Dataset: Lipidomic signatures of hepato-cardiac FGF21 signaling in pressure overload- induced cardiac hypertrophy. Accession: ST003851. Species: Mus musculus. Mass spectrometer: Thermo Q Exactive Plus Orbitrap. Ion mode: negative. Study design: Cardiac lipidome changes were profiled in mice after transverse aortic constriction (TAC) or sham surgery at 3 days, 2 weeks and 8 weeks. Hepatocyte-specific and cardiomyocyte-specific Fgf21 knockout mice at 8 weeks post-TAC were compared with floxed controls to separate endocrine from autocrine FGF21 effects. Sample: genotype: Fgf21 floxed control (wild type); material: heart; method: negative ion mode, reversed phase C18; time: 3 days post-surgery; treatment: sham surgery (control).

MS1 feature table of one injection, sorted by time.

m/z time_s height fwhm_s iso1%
392.8387 108 7.6e4 11 -
283.2646 109 1.1e5 7 -
509.3344 109 9.8e4 7 -
487.0207 109 8.1e4 26 -
693.0380 109 7.3e4 12 -
533.0427 109 6.8e4 24 -
567.0286 109 6.6e4 23 -
385.0117 109 6.5e4 42 -
820.2150 109 1.4e5 9 63
195.0066 109 7.1e4 23 -
286.9963 109 6.7e4 18 -
234.9997 110 9.9e4 36 -
561.0375 110 8.7e4 18 -
593.0437 110 8.2e4 22 -
185.0021 110 8.0e4 18 -
411.0102 110 6.7e4 23 -
269.0052 110 6.7e4 21 -
594.3787 111 1.6e5 8 41
241.0103 111 1.5e5 36 -
209.0037 111 1.5e5 24 -
273.0170 111 1.4e5 23 -
1003.6751 111 1.4e5 5 64
257.0053 111 9.9e4 26 -
301.0120 111 7.5e4 22 -
451.0030 111 7.4e4 23 -
491.0341 111 7.3e4 14 -
450.2996 111 7.2e4 7 -
551.0339 111 7.1e4 24 -
564.3314 111 1.4e5 15 56
202.9929 111 1.0e5 37 -
208.9836 111 7.9e4 36 -
198.9410 112 9.9e4 14 -
216.9924 112 8.4e4 23 -
570.1389 113 2.6e5 5 39
301.9559 113 9.7e4 7 -
447.0278 113 8.3e4 25 -
501.0364 113 7.4e4 25 -
624.0929 113 7.4e4 5 -
397.0311 113 7.1e4 17 -
425.1646 113 7.1e4 4 -
565.0493 113 7.0e4 20 -
611.0344 113 6.5e4 37 -
351.0092 113 1.2e5 25 -
481.3043 113 1.2e5 8 -
289.0119 113 9.9e4 14 -
625.0901 113 9.6e4 5 -
455.0145 113 9.1e4 20 -
583.0402 113 8.3e4 24 -
628.2410 113 8.2e4 6 -
402.8815 113 7.9e4 5 -
625.0502 113 7.9e4 24 -
515.0152 113 7.1e4 35 -
513.0195 113 6.6e4 18 -
403.0217 113 6.5e4 27 -
472.1564 114 1.3e5 6 -
373.0111 114 1.2e5 24 -
219.8323 114 1.1e5 6 -
465.0181 114 9.2e4 26 -
276.9917 114 8.9e4 30 -
451.0394 114 7.6e4 23 -
609.0385 114 7.1e4 26 -
216.8455 114 7.0e4 8 -
215.8453 115 2.6e5 8 -
629.2385 115 9.4e4 8 -
212.9973 115 9.2e4 8 -
479.0341 115 7.4e4 27 -
277.8749 115 7.3e4 7 -
401.8812 115 2.3e5 6 -
283.7817 115 7.2e4 4 -
200.8506 116 1.7e5 4 -
229.8612 116 1.1e5 6 -
358.9958 118 6.5e4 25 -
226.9945 118 1.3e5 36 -
367.0042 118 6.7e4 22 -
419.0331 119 8.3e4 24 -
192.9885 119 8.2e4 25 -
295.0015 119 7.2e4 25 -
667.5334 120 2.4e5 6 46
497.1570 120 6.9e4 6 -
486.1933 120 2.0e5 8 24
160.9727 120 1.8e5 16 -
503.1556 120 8.2e4 8 -
333.0187 121 9.3e4 25 -
401.0059 121 9.0e4 36 -
412.1931 121 8.2e4 7 -
500.1562 121 7.2e4 6 -
159.9776 122 1.9e5 19 -
429.1956 122 1.9e5 6 -
341.0044 122 1.1e5 20 -
529.1209 122 1.0e5 6 -
212.9972 122 8.8e4 6 -
156.9798 122 2.7e5 22 -
543.0469 122 6.9e4 23 -
589.0319 122 6.6e4 27 -
469.0298 123 9.2e4 18 -
415.0217 123 9.0e4 25 -
319.0027 123 8.8e4 14 -
337.0299 123 1.1e5 22 -
245.0043 123 8.6e4 20 -
255.0262 123 6.9e4 36 -
